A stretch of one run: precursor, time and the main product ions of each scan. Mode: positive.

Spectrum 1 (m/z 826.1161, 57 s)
146.058 | 3.8%; 188.069 | 48.5%;
189.073 | 6.1%; 203.053 | 6.5%;
205.097 | 16.6%; 540.000 | 4.1%;
622.028 | 100.0%; 623.031 | 12.3%;
624.031 | 3.1%; 644.008 | 6.1%

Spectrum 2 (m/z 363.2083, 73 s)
102.052 | 23.6%; 116.076 | 22.9%;
132.100 | 27.4%; 140.070 | 37.0%;
164.107 | 23.2%; 186.110 | 39.3%;
187.117 | 22.3%; 197.123 | 20.4%;
200.127 | 100.0%; 218.140 | 32.8%

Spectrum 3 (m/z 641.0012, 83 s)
101.018 | 46.9%; 285.987 | 45.7%;
294.218 | 44.0%; 441.956 | 41.7%;
501.031 | 42.8%; 514.862 | 51.4%;
602.023 | 100.0%; 603.032 | 81.2%;
622.031 | 43.4%; 637.973 | 43.4%

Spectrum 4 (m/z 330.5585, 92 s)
144.044 | 14.8%; 162.054 | 100.0%;
200.001 | 15.0%; 202.016 | 24.1%;
208.059 | 21.7%; 238.038 | 11.9%;
246.006 | 25.5%; 256.047 | 11.9%;
264.016 | 33.9%; 282.027 | 48.3%

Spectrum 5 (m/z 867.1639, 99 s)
246.006 | 3.0%; 264.018 | 4.0%;
282.027 | 7.1%; 453.060 | 100.0%;
454.062 | 22.2%; 455.063 | 4.8%;
457.055 | 1.8%; 471.070 | 24.0%;
472.073 | 6.6%; 473.071 | 1.8%

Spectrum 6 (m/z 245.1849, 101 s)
116.050 | 14.2%; 144.043 | 19.8%;
162.054 | 100.0%; 184.005 | 12.5%;
192.031 | 11.5%; 202.016 | 16.8%;
206.013 | 13.0%; 210.042 | 12.4%;
220.027 | 18.6%; 238.037 | 11.5%

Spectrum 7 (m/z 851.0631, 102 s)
230.041 | 100.0%; 231.043 | 16.0%;
411.074 | 2.2%; 437.080 | 15.6%;
438.083 | 3.8%; 439.071 | 18.5%;
440.076 | 3.1%; 457.082 | 3.2%;
644.009 | 11.4%; 645.014 | 2.0%

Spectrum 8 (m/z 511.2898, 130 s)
112.110 | 23.9%; 129.137 | 35.3%;
252.070 | 23.9%; 271.086 | 19.8%;
368.146 | 25.5%; 437.205 | 21.2%;
439.221 | 32.2%; 454.233 | 20.0%;
494.263 | 25.9%; 511.289 | 100.0%

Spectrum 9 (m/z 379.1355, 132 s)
200.129 | 12.7%; 216.086 | 100.0%;
230.105 | 23.0%; 234.123 | 21.7%;
240.087 | 12.8%; 241.091 | 16.0%;
246.095 | 42.7%; 286.090 | 53.6%;
313.202 | 13.5%; 331.213 | 13.6%

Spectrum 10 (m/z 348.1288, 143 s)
94.067 | 12.2%; 132.044 | 66.1%;
137.048 | 12.6%; 176.072 | 13.5%;
216.115 | 19.5%; 244.106 | 52.1%;
248.138 | 18.4%; 330.118 | 100.0%;
331.121 | 17.0%; 348.129 | 46.0%

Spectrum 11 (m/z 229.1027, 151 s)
115.051 | 17.7%; 116.075 | 13.8%;
128.048 | 25.7%; 128.070 | 15.9%;
146.057 | 100.0%; 183.090 | 67.0%;
184.004 | 45.3%; 186.026 | 18.9%;
202.016 | 36.6%; 220.025 | 44.7%

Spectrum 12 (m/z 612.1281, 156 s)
230.012 | 24.2%; 248.022 | 53.9%;
249.026 | 5.3%; 266.033 | 60.1%;
267.038 | 6.4%; 284.043 | 7.3%;
421.069 | 100.0%; 422.073 | 25.5%;
423.076 | 10.8%; 439.079 | 22.2%

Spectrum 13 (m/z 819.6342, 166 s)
168.042 | 77.5%; 183.112 | 25.0%;
185.127 | 19.8%; 186.077 | 21.5%;
204.086 | 40.1%; 227.139 | 28.9%;
245.148 | 100.0%; 246.151 | 23.9%;
608.271 | 21.7%; 754.324 | 22.9%

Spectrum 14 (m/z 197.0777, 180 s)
81.072 | 27.2%; 93.071 | 20.8%;
120.954 | 19.7%; 122.039 | 22.8%;
133.101 | 35.7%; 135.116 | 100.0%;
137.122 | 21.4%; 149.135 | 22.5%;
156.971 | 28.9%; 174.982 | 53.4%

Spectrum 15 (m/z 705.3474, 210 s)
137.060 | 18.9%; 201.054 | 23.7%;
256.059 | 13.3%; 263.139 | 22.2%;
323.091 | 89.9%; 422.162 | 32.6%;
423.161 | 15.1%; 439.184 | 100.0%;
644.010 | 16.8%; 705.345 | 40.4%

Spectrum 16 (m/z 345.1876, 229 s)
105.070 | 1.4%; 120.080 | 3.1%;
132.077 | 1.3%; 207.096 | 1.5%;
208.048 | 1.5%; 215.126 | 2.4%;
273.166 | 100.0%; 274.169 | 12.4%;
276.061 | 1.4%; 345.187 | 66.7%

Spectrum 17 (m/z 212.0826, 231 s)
105.033 | 20.7%; 107.049 | 100.0%;
117.072 | 24.0%; 145.063 | 21.1%;
148.080 | 24.0%; 186.023 | 51.5%;
187.006 | 73.8%; 188.010 | 23.9%;
204.032 | 43.8%; 205.016 | 60.5%

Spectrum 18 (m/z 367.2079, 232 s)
117.066 | 18.1%; 120.081 | 22.3%;
133.113 | 22.1%; 138.090 | 22.9%;
143.085 | 17.0%; 212.076 | 19.9%;
217.012 | 17.1%; 231.028 | 22.7%;
365.190 | 18.8%; 367.207 | 100.0%

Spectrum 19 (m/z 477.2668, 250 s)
152.056 | 5.7%; 229.074 | 5.2%;
351.183 | 6.2%; 352.187 | 6.1%;
369.192 | 5.9%; 370.195 | 6.3%;
405.245 | 83.7%; 406.248 | 17.4%;
475.275 | 5.6%; 477.266 | 100.0%

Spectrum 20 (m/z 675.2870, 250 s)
171.120 | 8.2%; 209.128 | 10.5%;
263.140 | 13.5%; 274.161 | 9.2%;
343.176 | 10.4%; 369.063 | 15.3%;
463.182 | 11.3%; 466.239 | 8.7%;
593.323 | 7.7%; 675.286 | 100.0%

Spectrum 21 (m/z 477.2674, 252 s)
187.144 | 10.3%; 251.136 | 9.1%;
347.192 | 11.1%; 351.186 | 23.2%;
352.187 | 13.0%; 405.244 | 100.0%;
406.248 | 36.3%; 419.264 | 9.4%;
475.274 | 12.5%; 477.270 | 96.5%

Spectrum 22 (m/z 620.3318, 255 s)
206.116 | 14.7%; 331.952 | 18.8%;
393.970 | 25.8%; 413.975 | 20.8%;
415.971 | 16.3%; 455.986 | 23.2%;
475.990 | 23.5%; 477.988 | 41.2%;
540.005 | 100.0%; 558.016 | 32.2%

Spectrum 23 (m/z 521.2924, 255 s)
110.072 | 6.5%; 121.101 | 6.8%;
167.069 | 5.5%; 183.118 | 5.4%;
391.231 | 5.4%; 449.270 | 86.8%;
450.274 | 24.8%; 518.303 | 5.5%;
519.276 | 5.9%; 521.292 | 100.0%

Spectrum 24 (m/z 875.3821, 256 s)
116.070 | 1.4%; 159.082 | 1.7%;
241.084 | 1.4%; 447.274 | 2.0%;
448.269 | 1.5%; 477.210 | 1.4%;
581.227 | 2.0%; 609.213 | 2.0%;
873.367 | 2.5%; 875.381 | 100.0%

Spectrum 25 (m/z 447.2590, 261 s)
134.027 | 8.0%; 145.026 | 6.0%;
279.231 | 4.6%; 318.190 | 4.9%;
333.168 | 4.4%; 375.234 | 100.0%;
376.238 | 27.0%; 377.238 | 4.4%;
445.256 | 5.4%; 447.257 | 86.4%

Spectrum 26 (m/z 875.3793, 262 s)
136.073 | 8.7%; 137.061 | 8.8%;
177.057 | 13.1%; 356.178 | 8.1%;
467.173 | 8.0%; 521.215 | 7.8%;
871.366 | 9.1%; 872.375 | 11.8%;
873.364 | 40.3%; 875.381 | 100.0%

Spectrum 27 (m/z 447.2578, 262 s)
123.043 | 3.8%; 137.061 | 2.8%;
279.232 | 2.8%; 293.206 | 2.8%;
317.192 | 2.9%; 375.234 | 100.0%;
376.235 | 16.7%; 377.237 | 7.7%;
445.254 | 5.6%; 447.256 | 79.7%

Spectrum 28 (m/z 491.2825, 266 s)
205.085 | 3.9%; 229.075 | 4.8%;
333.171 | 4.3%; 351.181 | 7.1%;
369.195 | 5.3%; 419.259 | 100.0%;
420.266 | 19.6%; 421.266 | 3.9%;
489.314 | 4.9%; 491.281 | 94.6%

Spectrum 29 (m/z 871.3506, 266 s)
191.068 | 4.4%; 381.228 | 5.5%;
401.175 | 5.9%; 439.182 | 4.5%;
444.167 | 5.0%; 453.164 | 4.6%;
671.252 | 6.3%; 868.488 | 5.3%;
869.340 | 5.9%; 871.349 | 100.0%

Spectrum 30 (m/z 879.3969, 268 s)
177.054 | 100.0%; 178.058 | 15.8%;
323.090 | 30.2%; 411.190 | 16.3%;
439.185 | 44.2%; 440.191 | 15.5%;
587.234 | 15.1%; 615.233 | 36.9%;
616.235 | 13.0%; 879.408 | 27.6%

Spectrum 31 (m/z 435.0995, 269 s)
110.070 | 18.4%; 121.103 | 19.9%;
147.115 | 17.1%; 167.068 | 14.7%;
170.104 | 16.2%; 173.130 | 15.1%;
228.047 | 86.8%; 229.054 | 100.0%;
300.126 | 17.4%; 435.094 | 14.6%

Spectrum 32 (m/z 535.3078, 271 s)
142.938 | 5.2%; 162.056 | 3.2%;
256.114 | 3.2%; 445.223 | 3.1%;
463.287 | 56.2%; 464.290 | 14.8%;
465.284 | 3.3%; 533.316 | 5.3%;
533.367 | 5.5%; 535.307 | 100.0%

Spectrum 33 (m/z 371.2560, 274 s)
145.102 | 66.1%; 147.118 | 68.1%;
159.117 | 64.6%; 183.117 | 61.2%;
185.131 | 66.5%; 197.130 | 66.7%;
213.162 | 50.0%; 255.176 | 62.5%;
353.247 | 86.3%; 371.254 | 100.0%

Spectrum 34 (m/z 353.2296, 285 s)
119.084 | 10.3%; 121.099 | 7.4%;
131.074 | 8.6%; 133.100 | 7.4%;
157.098 | 8.1%; 179.105 | 7.1%;
185.129 | 7.3%; 227.182 | 7.6%;
269.105 | 11.3%; 353.227 | 100.0%

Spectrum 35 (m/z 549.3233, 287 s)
177.053 | 3.7%; 275.096 | 2.9%;
419.256 | 4.5%; 477.302 | 58.3%;
478.305 | 14.6%; 479.307 | 3.4%;
491.320 | 3.1%; 546.337 | 3.9%;
547.357 | 13.3%; 549.324 | 100.0%

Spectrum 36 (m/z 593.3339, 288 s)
301.108 | 6.6%; 343.164 | 48.4%;
344.171 | 100.0%; 345.175 | 20.4%;
466.233 | 8.7%; 467.232 | 7.0%;
468.247 | 27.7%; 469.254 | 16.4%;
470.260 | 9.8%; 521.328 | 28.6%

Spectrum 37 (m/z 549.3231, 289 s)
105.067 | 8.7%; 120.079 | 5.6%;
145.030 | 7.1%; 445.209 | 7.0%;
477.302 | 34.2%; 478.306 | 18.8%;
491.317 | 9.6%; 546.339 | 5.7%;
547.353 | 42.1%; 549.324 | 100.0%

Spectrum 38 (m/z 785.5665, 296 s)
299.196 | 9.7%; 344.258 | 7.8%;
361.284 | 88.7%; 362.287 | 21.7%;
365.314 | 20.7%; 379.241 | 10.3%;
379.294 | 100.0%; 380.297 | 29.4%;
381.298 | 6.7%; 383.326 | 7.3%

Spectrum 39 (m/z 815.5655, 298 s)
335.236 | 29.5%; 353.246 | 100.0%;
354.250 | 26.2%; 355.262 | 79.2%;
356.264 | 21.8%; 371.257 | 78.0%;
372.260 | 25.7%; 373.272 | 56.6%;
389.267 | 65.0%; 407.278 | 34.8%

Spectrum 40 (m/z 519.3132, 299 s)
197.127 | 2.7%; 200.142 | 1.8%;
215.117 | 4.0%; 227.153 | 2.1%;
328.202 | 2.2%; 389.248 | 1.9%;
447.292 | 72.6%; 448.295 | 18.1%;
449.296 | 3.0%; 519.313 | 100.0%

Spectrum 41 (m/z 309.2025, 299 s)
81.070 | 15.1%; 107.083 | 19.1%;
150.076 | 14.8%; 167.088 | 17.0%;
185.128 | 18.9%; 225.124 | 20.3%;
227.175 | 15.5%; 234.124 | 17.9%;
283.113 | 15.1%; 309.201 | 100.0%

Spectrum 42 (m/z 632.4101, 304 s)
159.118 | 67.7%; 337.258 | 49.0%;
353.250 | 66.3%; 355.259 | 100.0%;
429.228 | 59.7%; 445.220 | 43.6%;
447.243 | 46.9%; 463.241 | 46.5%;
465.250 | 54.9%; 632.416 | 96.2%

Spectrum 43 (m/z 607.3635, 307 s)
147.078 | 4.5%; 277.218 | 5.2%;
289.155 | 4.4%; 318.180 | 4.4%;
487.268 | 4.5%; 535.343 | 18.9%;
536.345 | 9.6%; 567.235 | 5.4%;
605.350 | 5.4%; 607.365 | 100.0%

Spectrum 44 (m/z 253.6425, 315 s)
97.967 | 72.8%; 105.068 | 98.4%;
107.086 | 100.0%; 144.092 | 84.4%;
145.099 | 56.9%; 147.113 | 60.8%;
157.100 | 98.4%; 169.070 | 58.7%;
171.114 | 84.1%; 224.124 | 94.1%

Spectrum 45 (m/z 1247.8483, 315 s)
373.273 | 2.7%; 374.276 | 1.3%;
431.277 | 100.0%; 432.280 | 22.2%;
433.281 | 4.3%; 449.286 | 5.7%;
450.288 | 1.5%; 839.564 | 28.1%;
840.567 | 14.9%; 841.568 | 4.4%

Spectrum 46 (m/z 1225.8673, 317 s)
355.262 | 47.6%; 356.265 | 13.1%;
373.273 | 100.0%; 374.276 | 25.4%;
375.279 | 3.5%; 391.283 | 7.2%;
405.166 | 6.0%; 799.570 | 5.3%;
817.581 | 17.2%; 818.584 | 8.9%

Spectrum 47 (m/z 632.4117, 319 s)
355.261 | 100.0%; 356.265 | 27.7%;
373.270 | 17.7%; 431.273 | 22.2%;
432.276 | 14.1%; 445.217 | 10.3%;
447.240 | 28.5%; 465.250 | 34.5%;
466.257 | 10.7%; 483.259 | 13.2%

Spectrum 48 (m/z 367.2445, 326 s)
96.091 | 6.5%; 105.070 | 7.3%;
106.083 | 8.0%; 123.080 | 7.9%;
157.147 | 6.5%; 174.106 | 6.3%;
206.107 | 6.7%; 344.712 | 6.3%;
348.281 | 6.8%; 367.244 | 100.0%

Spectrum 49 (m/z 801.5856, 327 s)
261.180 | 6.9%; 327.265 | 7.2%;
337.251 | 7.0%; 355.261 | 100.0%;
356.266 | 23.4%; 357.276 | 47.8%;
358.281 | 11.2%; 373.271 | 61.0%;
374.275 | 11.0%; 413.262 | 34.0%

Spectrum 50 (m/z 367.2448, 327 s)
109.102 | 13.6%; 119.084 | 17.4%;
133.127 | 9.4%; 135.114 | 14.3%;
162.087 | 9.2%; 165.095 | 9.0%;
177.006 | 10.7%; 213.162 | 11.7%;
365.268 | 18.6%; 367.244 | 100.0%

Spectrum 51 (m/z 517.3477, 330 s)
392.118 | 21.5%; 393.119 | 8.8%;
431.245 | 11.4%; 447.237 | 9.4%;
449.256 | 25.0%; 465.249 | 17.4%;
467.265 | 13.4%; 501.353 | 12.8%;
515.332 | 35.1%; 517.348 | 100.0%

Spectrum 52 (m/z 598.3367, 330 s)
146.060 | 19.4%; 162.055 | 100.0%;
163.057 | 13.2%; 180.102 | 6.0%;
190.049 | 47.3%; 191.052 | 8.1%;
208.060 | 46.0%; 209.063 | 6.1%;
355.261 | 8.4%; 457.255 | 6.2%

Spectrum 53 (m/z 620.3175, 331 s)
230.041 | 66.4%; 331.953 | 21.4%;
393.970 | 29.2%; 413.975 | 20.8%;
455.986 | 29.4%; 475.994 | 19.4%;
477.987 | 47.6%; 540.006 | 100.0%;
558.015 | 36.3%; 620.318 | 29.1%

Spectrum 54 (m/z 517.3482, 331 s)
413.235 | 52.5%; 431.246 | 67.7%;
447.240 | 34.8%; 449.254 | 63.8%;
450.261 | 23.2%; 465.251 | 100.0%;
466.253 | 30.6%; 467.265 | 51.6%;
515.332 | 53.0%; 517.347 | 69.6%

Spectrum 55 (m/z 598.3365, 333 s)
146.060 | 13.6%; 162.054 | 100.0%;
163.059 | 18.2%; 180.101 | 24.7%;
188.069 | 18.6%; 190.050 | 42.3%;
205.099 | 8.4%; 208.059 | 53.6%;
337.251 | 11.9%; 542.335 | 10.5%

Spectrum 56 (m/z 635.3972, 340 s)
325.233 | 0.8%; 335.218 | 0.9%;
337.233 | 1.6%; 353.199 | 0.9%;
505.331 | 1.0%; 563.375 | 35.0%;
564.380 | 8.8%; 565.381 | 1.9%;
633.318 | 0.6%; 635.397 | 100.0%

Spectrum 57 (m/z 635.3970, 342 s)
246.034 | 1.2%; 357.277 | 1.4%;
401.262 | 0.8%; 563.376 | 28.4%;
563.472 | 1.3%; 564.378 | 10.3%;
565.387 | 1.5%; 568.313 | 0.9%;
632.344 | 1.1%; 635.396 | 100.0%

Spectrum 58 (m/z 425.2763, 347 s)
105.069 | 8.6%; 143.084 | 8.4%;
157.097 | 8.6%; 159.117 | 12.3%;
169.105 | 8.3%; 237.160 | 8.8%;
325.250 | 10.7%; 370.214 | 9.2%;
408.247 | 8.4%; 425.275 | 100.0%

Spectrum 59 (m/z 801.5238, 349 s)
191.104 | 5.2%; 367.214 | 5.6%;
411.249 | 100.0%; 412.255 | 31.3%;
413.266 | 87.3%; 414.270 | 24.6%;
429.231 | 5.8%; 437.194 | 7.7%;
445.228 | 8.8%; 465.253 | 8.8%

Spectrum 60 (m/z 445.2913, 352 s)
135.116 | 9.3%; 145.099 | 10.2%;
151.076 | 14.4%; 161.131 | 9.4%;
191.105 | 15.0%; 191.143 | 8.3%;
411.216 | 8.3%; 429.230 | 11.8%;
443.290 | 10.9%; 445.294 | 100.0%

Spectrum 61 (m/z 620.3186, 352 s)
230.042 | 100.0%; 393.969 | 16.8%;
413.265 | 23.0%; 415.971 | 10.0%;
455.985 | 14.6%; 475.991 | 14.2%;
477.989 | 23.6%; 540.005 | 60.8%;
558.016 | 23.2%; 620.317 | 39.0%

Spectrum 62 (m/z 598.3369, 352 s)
145.100 | 4.1%; 146.060 | 26.7%;
162.055 | 100.0%; 163.058 | 9.1%;
190.049 | 43.2%; 208.060 | 51.6%;
209.062 | 8.1%; 245.153 | 4.2%;
355.261 | 41.1%; 356.266 | 13.3%

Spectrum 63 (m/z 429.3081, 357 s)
105.068 | 9.4%; 111.115 | 7.3%;
119.084 | 7.8%; 159.114 | 10.4%;
221.087 | 7.7%; 256.213 | 7.4%;
319.193 | 8.0%; 411.288 | 9.6%;
427.283 | 9.1%; 429.308 | 100.0%

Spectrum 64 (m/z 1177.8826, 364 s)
339.267 | 6.1%; 357.279 | 100.0%;
358.281 | 27.1%; 359.283 | 2.9%;
375.288 | 16.4%; 376.291 | 3.7%;
393.298 | 1.6%; 767.579 | 2.2%;
785.591 | 9.2%; 786.593 | 4.4%

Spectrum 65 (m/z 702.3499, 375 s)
335.131 | 8.6%; 355.264 | 7.3%;
357.277 | 9.9%; 464.173 | 10.6%;
498.158 | 8.0%; 539.315 | 6.4%;
540.323 | 7.4%; 620.285 | 5.4%;
644.009 | 8.3%; 702.351 | 100.0%

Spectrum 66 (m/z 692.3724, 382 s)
95.086 | 7.0%; 97.065 | 8.3%;
185.049 | 7.0%; 195.087 | 6.7%;
209.117 | 6.8%; 253.074 | 7.1%;
337.206 | 9.4%; 353.222 | 7.9%;
367.248 | 7.0%; 692.374 | 100.0%

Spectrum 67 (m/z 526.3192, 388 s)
159.112 | 17.0%; 160.118 | 14.4%;
185.130 | 11.6%; 230.112 | 15.8%;
397.243 | 14.4%; 407.197 | 11.3%;
489.256 | 11.7%; 490.311 | 55.1%;
490.811 | 12.1%; 526.320 | 100.0%

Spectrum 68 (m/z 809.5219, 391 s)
115.091 | 0.8%; 351.244 | 1.7%;
483.318 | 0.9%; 501.303 | 0.8%;
608.976 | 0.8%; 737.505 | 4.9%;
737.590 | 1.0%; 738.510 | 2.0%;
807.440 | 0.9%; 809.522 | 100.0%

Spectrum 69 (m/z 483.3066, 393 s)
95.084 | 8.5%; 149.095 | 16.6%;
292.900 | 9.0%; 308.295 | 15.0%;
309.298 | 6.7%; 333.237 | 14.6%;
341.203 | 6.9%; 481.259 | 7.6%;
481.330 | 33.0%; 483.305 | 100.0%

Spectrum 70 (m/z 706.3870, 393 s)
215.060 | 8.7%; 223.176 | 9.7%;
237.150 | 9.2%; 275.274 | 8.5%;
370.123 | 8.8%; 427.282 | 9.1%;
487.370 | 11.9%; 620.416 | 13.4%;
622.039 | 8.3%; 706.387 | 100.0%

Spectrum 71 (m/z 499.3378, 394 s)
121.106 | 4.0%; 124.039 | 6.4%;
184.073 | 9.1%; 233.205 | 4.3%;
333.242 | 4.3%; 353.203 | 4.0%;
433.319 | 4.3%; 479.312 | 9.9%;
497.322 | 31.7%; 499.338 | 100.0%

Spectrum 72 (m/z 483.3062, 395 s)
121.103 | 5.6%; 308.292 | 5.8%;
313.212 | 8.7%; 333.242 | 6.6%;
341.208 | 5.7%; 397.270 | 19.4%;
427.278 | 5.0%; 463.316 | 7.0%;
481.328 | 100.0%; 483.313 | 18.6%

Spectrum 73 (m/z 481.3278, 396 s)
191.107 | 4.6%; 308.292 | 4.0%;
313.213 | 6.3%; 335.181 | 2.6%;
341.207 | 8.6%; 342.203 | 2.6%;
379.272 | 2.9%; 397.270 | 13.4%;
398.271 | 5.2%; 481.327 | 100.0%

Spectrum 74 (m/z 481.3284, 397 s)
165.089 | 5.0%; 308.295 | 6.2%;
313.213 | 6.3%; 315.218 | 4.5%;
335.191 | 5.6%; 341.206 | 11.2%;
397.268 | 11.9%; 463.308 | 4.2%;
479.306 | 4.3%; 481.329 | 100.0%

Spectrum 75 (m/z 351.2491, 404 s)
98.973 | 20.8%; 109.102 | 12.2%;
121.101 | 14.7%; 213.078 | 15.1%;
259.074 | 14.1%; 303.220 | 15.4%;
335.156 | 12.9%; 335.188 | 31.8%;
349.235 | 34.9%; 351.249 | 100.0%

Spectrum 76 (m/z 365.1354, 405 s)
95.086 | 9.7%; 123.113 | 11.7%;
137.058 | 12.0%; 175.020 | 8.6%;
177.093 | 11.6%; 243.095 | 13.4%;
259.154 | 8.5%; 345.174 | 11.3%;
351.182 | 9.4%; 365.135 | 100.0%

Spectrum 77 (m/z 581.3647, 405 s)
161.132 | 4.0%; 208.059 | 4.0%;
290.161 | 4.3%; 293.213 | 4.5%;
303.139 | 3.9%; 311.217 | 7.3%;
355.242 | 4.5%; 397.260 | 4.2%;
499.327 | 4.2%; 581.366 | 100.0%

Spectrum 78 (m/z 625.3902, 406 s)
331.953 | 4.0%; 393.968 | 7.3%;
455.984 | 4.6%; 477.988 | 4.6%;
540.003 | 13.7%; 541.004 | 4.6%;
558.019 | 4.0%; 622.029 | 100.0%;
623.031 | 43.1%; 625.392 | 17.6%

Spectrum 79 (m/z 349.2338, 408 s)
96.044 | 12.7%; 105.001 | 12.1%;
123.120 | 17.4%; 180.993 | 11.6%;
192.960 | 11.8%; 220.880 | 12.4%;
229.079 | 11.8%; 258.185 | 11.9%;
276.985 | 14.8%; 349.234 | 100.0%

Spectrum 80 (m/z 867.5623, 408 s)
321.235 | 1.9%; 413.198 | 1.9%;
464.307 | 2.1%; 612.691 | 1.9%;
613.095 | 1.8%; 677.228 | 2.1%;
757.178 | 1.9%; 762.153 | 1.8%;
795.547 | 4.4%; 867.562 | 100.0%

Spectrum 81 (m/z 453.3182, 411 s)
115.036 | 23.3%; 117.049 | 5.3%;
159.119 | 6.6%; 165.092 | 8.6%;
337.208 | 5.3%; 355.213 | 5.2%;
361.275 | 7.5%; 362.270 | 4.9%;
438.291 | 5.9%; 453.317 | 100.0%

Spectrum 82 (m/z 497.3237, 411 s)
209.045 | 5.3%; 243.100 | 6.1%;
293.894 | 5.3%; 345.182 | 5.3%;
460.281 | 5.5%; 479.324 | 12.0%;
492.282 | 5.0%; 494.326 | 5.6%;
495.306 | 26.9%; 497.323 | 100.0%

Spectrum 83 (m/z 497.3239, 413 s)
187.031 | 10.5%; 219.138 | 13.0%;
316.340 | 12.0%; 324.865 | 12.0%;
409.058 | 12.3%; 459.303 | 14.9%;
494.325 | 16.8%; 495.305 | 24.9%;
495.334 | 16.9%; 497.320 | 100.0%

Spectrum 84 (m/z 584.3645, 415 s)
117.088 | 9.8%; 131.071 | 9.9%;
214.043 | 9.4%; 219.152 | 8.8%;
245.071 | 10.1%; 548.355 | 34.8%;
548.856 | 11.4%; 549.357 | 14.2%;
549.863 | 10.4%; 584.362 | 100.0%

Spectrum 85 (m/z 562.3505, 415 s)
90.981 | 8.9%; 173.132 | 11.8%;
174.053 | 14.3%; 275.198 | 13.2%;
288.919 | 8.9%; 345.185 | 12.8%;
526.339 | 58.1%; 526.840 | 22.4%;
527.341 | 18.9%; 562.350 | 100.0%

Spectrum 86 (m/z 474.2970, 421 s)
95.088 | 14.8%; 135.119 | 9.5%;
249.102 | 10.0%; 281.142 | 13.1%;
297.062 | 16.5%; 430.296 | 13.3%;
438.286 | 41.7%; 438.788 | 20.3%;
439.295 | 11.3%; 474.296 | 100.0%

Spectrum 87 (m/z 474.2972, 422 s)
133.104 | 16.1%; 159.119 | 13.0%;
165.093 | 17.4%; 331.198 | 15.0%;
341.204 | 16.3%; 427.214 | 14.6%;
438.286 | 50.9%; 438.785 | 33.2%;
439.293 | 14.5%; 474.297 | 100.0%

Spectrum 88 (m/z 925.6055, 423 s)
293.213 | 4.6%; 301.138 | 41.4%;
302.145 | 7.3%; 353.196 | 5.2%;
644.014 | 4.5%; 853.574 | 3.8%;
922.008 | 7.1%; 922.560 | 3.3%;
923.014 | 3.4%; 925.605 | 100.0%

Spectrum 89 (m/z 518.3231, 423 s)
228.112 | 11.4%; 228.945 | 11.8%;
259.084 | 13.9%; 259.119 | 17.0%;
353.197 | 18.0%; 401.176 | 11.4%;
477.686 | 11.5%; 482.320 | 14.9%;
482.806 | 12.1%; 518.324 | 100.0%

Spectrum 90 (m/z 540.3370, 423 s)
91.055 | 13.7%; 160.101 | 13.3%;
265.146 | 15.4%; 301.137 | 23.2%;
320.878 | 14.3%; 341.200 | 14.8%;
497.353 | 30.9%; 499.389 | 14.3%;
504.835 | 13.5%; 540.336 | 100.0%

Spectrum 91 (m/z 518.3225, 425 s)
116.075 | 14.5%; 147.115 | 16.4%;
175.073 | 16.4%; 251.032 | 15.7%;
347.227 | 15.8%; 388.242 | 15.3%;
476.353 | 14.7%; 482.313 | 27.0%;
489.311 | 32.8%; 518.323 | 100.0%

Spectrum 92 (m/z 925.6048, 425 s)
301.139 | 46.2%; 303.157 | 5.1%;
335.186 | 6.0%; 519.238 | 4.4%;
644.015 | 8.7%; 673.927 | 4.7%;
853.583 | 4.7%; 855.587 | 4.6%;
922.015 | 9.7%; 925.605 | 100.0%

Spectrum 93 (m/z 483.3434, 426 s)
121.106 | 2.1%; 172.124 | 1.9%;
173.132 | 2.2%; 301.147 | 2.1%;
317.245 | 2.4%; 331.175 | 2.7%;
353.189 | 2.3%; 465.338 | 2.7%;
481.326 | 5.4%; 483.344 | 100.0%

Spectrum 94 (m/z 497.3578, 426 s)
137.097 | 18.7%; 155.011 | 42.5%;
192.042 | 28.9%; 301.140 | 18.4%;
385.333 | 18.2%; 413.232 | 19.2%;
449.254 | 35.9%; 487.293 | 18.7%;
495.306 | 77.9%; 497.357 | 100.0%

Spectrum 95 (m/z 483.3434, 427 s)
181.100 | 6.7%; 267.044 | 7.6%;
267.109 | 5.8%; 286.162 | 5.8%;
341.309 | 5.8%; 389.206 | 5.8%;
463.295 | 6.4%; 481.278 | 10.3%;
481.324 | 11.9%; 483.342 | 100.0%

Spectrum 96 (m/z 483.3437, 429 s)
117.058 | 10.5%; 151.079 | 5.2%;
200.080 | 4.9%; 225.060 | 5.1%;
273.123 | 4.8%; 324.704 | 6.0%;
428.857 | 5.2%; 448.261 | 5.7%;
465.345 | 6.4%; 483.344 | 100.0%

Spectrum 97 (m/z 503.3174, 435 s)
192.044 | 9.1%; 263.171 | 7.7%;
357.225 | 7.3%; 455.321 | 6.9%;
467.306 | 67.6%; 467.808 | 37.1%;
468.306 | 8.6%; 500.386 | 9.6%;
501.327 | 9.8%; 503.315 | 100.0%

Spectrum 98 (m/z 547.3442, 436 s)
109.069 | 3.5%; 117.093 | 3.7%;
184.074 | 3.0%; 188.106 | 3.3%;
223.253 | 3.2%; 331.897 | 3.2%;
387.173 | 3.3%; 511.330 | 8.3%;
518.344 | 6.5%; 547.346 | 100.0%

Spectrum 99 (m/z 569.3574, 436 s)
108.087 | 3.9%; 117.089 | 8.4%;
245.071 | 4.4%; 361.181 | 4.8%;
419.220 | 4.4%; 533.346 | 9.0%;
540.358 | 5.2%; 540.860 | 5.3%;
541.853 | 5.2%; 569.356 | 100.0%

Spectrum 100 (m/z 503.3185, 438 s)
97.067 | 8.5%; 128.911 | 8.8%;
322.865 | 8.4%; 419.836 | 8.3%;
467.305 | 59.1%; 467.809 | 29.6%;
468.257 | 9.0%; 468.309 | 18.5%;
483.342 | 8.7%; 503.320 | 100.0%

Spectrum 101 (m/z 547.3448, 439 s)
87.044 | 6.9%; 167.101 | 8.8%;
229.068 | 9.2%; 375.194 | 8.2%;
494.004 | 11.0%; 518.341 | 9.5%;
518.850 | 7.5%; 519.334 | 8.0%;
545.301 | 7.4%; 547.343 | 100.0%

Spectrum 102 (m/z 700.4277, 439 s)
402.854 | 9.1%; 532.655 | 8.6%;
612.413 | 100.0%; 612.539 | 9.2%;
612.912 | 76.1%; 612.993 | 11.4%;
613.417 | 27.6%; 613.926 | 12.3%;
614.411 | 13.1%; 698.464 | 8.8%

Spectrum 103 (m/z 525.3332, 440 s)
115.040 | 8.8%; 133.086 | 7.6%;
173.027 | 8.0%; 174.080 | 8.4%;
455.331 | 8.6%; 481.363 | 13.8%;
482.370 | 14.7%; 496.329 | 14.6%;
496.826 | 15.8%; 525.331 | 100.0%

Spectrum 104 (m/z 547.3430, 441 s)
194.152 | 14.5%; 244.169 | 13.7%;
261.158 | 14.1%; 280.990 | 14.5%;
318.873 | 13.5%; 365.171 | 13.1%;
470.764 | 16.6%; 509.984 | 13.3%;
511.346 | 13.5%; 547.344 | 100.0%

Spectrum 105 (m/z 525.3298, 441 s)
174.062 | 5.9%; 331.173 | 8.4%;
389.212 | 6.3%; 447.257 | 5.7%;
473.312 | 6.0%; 481.369 | 11.5%;
483.379 | 5.9%; 496.327 | 9.8%;
496.830 | 7.3%; 525.331 | 100.0%

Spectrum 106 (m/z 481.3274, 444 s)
91.057 | 9.3%; 133.083 | 13.1%;
134.094 | 9.7%; 151.071 | 13.6%;
165.091 | 12.9%; 201.167 | 14.3%;
338.210 | 10.5%; 339.217 | 9.7%;
345.235 | 12.3%; 481.329 | 100.0%

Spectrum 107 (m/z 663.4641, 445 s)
309.130 | 2.7%; 336.176 | 5.5%;
338.199 | 2.4%; 353.203 | 4.0%;
473.312 | 2.4%; 549.316 | 3.7%;
628.408 | 3.5%; 660.439 | 2.7%;
661.471 | 3.4%; 663.464 | 100.0%

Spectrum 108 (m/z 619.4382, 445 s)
331.955 | 13.7%; 393.970 | 25.6%;
413.975 | 13.3%; 415.973 | 13.2%;
455.987 | 16.2%; 475.991 | 25.7%;
477.987 | 28.5%; 540.005 | 100.0%;
558.016 | 33.6%; 619.437 | 81.9%

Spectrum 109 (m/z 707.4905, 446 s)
167.088 | 3.6%; 302.766 | 3.6%;
467.250 | 3.7%; 499.275 | 3.8%;
502.674 | 3.8%; 644.007 | 5.1%;
687.902 | 3.8%; 688.501 | 3.7%;
705.444 | 3.9%; 707.489 | 100.0%

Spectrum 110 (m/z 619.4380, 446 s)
331.952 | 23.1%; 393.971 | 17.5%;
413.976 | 15.8%; 415.971 | 14.8%;
455.988 | 30.3%; 475.992 | 25.0%;
477.988 | 49.9%; 540.004 | 100.0%;
558.014 | 38.2%; 619.438 | 98.7%

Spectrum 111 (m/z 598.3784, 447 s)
87.044 | 11.6%; 297.235 | 6.9%;
301.134 | 7.1%; 311.262 | 7.4%;
327.232 | 6.6%; 562.366 | 22.6%;
562.869 | 12.5%; 569.375 | 6.8%;
595.395 | 7.0%; 598.378 | 100.0%

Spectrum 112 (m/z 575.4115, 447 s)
135.118 | 3.6%; 259.144 | 2.6%;
265.170 | 2.6%; 301.137 | 3.4%;
438.337 | 2.6%; 505.370 | 2.4%;
540.352 | 11.4%; 540.852 | 5.0%;
547.359 | 2.7%; 575.412 | 100.0%

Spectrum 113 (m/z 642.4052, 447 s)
305.241 | 6.9%; 346.262 | 8.0%;
469.356 | 10.2%; 479.298 | 11.1%;
561.302 | 9.7%; 569.062 | 7.7%;
606.385 | 11.4%; 613.391 | 14.9%;
613.899 | 11.8%; 642.404 | 100.0%

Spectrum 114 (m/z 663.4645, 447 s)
84.080 | 4.6%; 87.046 | 5.9%;
119.072 | 5.1%; 341.194 | 4.3%;
355.210 | 5.5%; 473.312 | 4.2%;
549.123 | 4.3%; 635.912 | 5.0%;
643.383 | 4.7%; 663.462 | 100.0%

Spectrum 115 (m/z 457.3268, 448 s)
105.068 | 11.0%; 165.090 | 32.8%;
179.104 | 14.0%; 203.177 | 11.4%;
291.883 | 11.6%; 307.266 | 11.2%;
321.240 | 14.4%; 321.277 | 15.0%;
455.332 | 15.8%; 457.326 | 100.0%

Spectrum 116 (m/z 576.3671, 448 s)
272.258 | 3.2%; 297.232 | 4.8%;
321.242 | 3.4%; 431.711 | 3.2%;
540.357 | 4.1%; 540.861 | 5.2%;
541.339 | 4.4%; 547.360 | 3.4%;
547.864 | 4.4%; 576.364 | 100.0%

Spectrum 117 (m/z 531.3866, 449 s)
168.074 | 2.4%; 194.108 | 3.5%;
345.211 | 2.8%; 383.170 | 2.3%;
496.330 | 33.3%; 496.827 | 22.3%;
497.328 | 8.3%; 497.848 | 3.5%;
516.614 | 2.7%; 531.384 | 100.0%

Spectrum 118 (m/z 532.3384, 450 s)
214.114 | 5.5%; 368.867 | 5.4%;
385.224 | 6.4%; 427.081 | 5.9%;
458.296 | 6.3%; 467.311 | 6.7%;
496.328 | 51.5%; 496.828 | 44.2%;
497.331 | 13.2%; 532.339 | 100.0%

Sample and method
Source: Mus musculus
Mass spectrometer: maXis
Run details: treatment stage: Post-treatment; treatment: 3SL in drinking water; method: C18 reverse phase, positive ESI LC-MS/MS; time: day after treatment: d14; material: feces
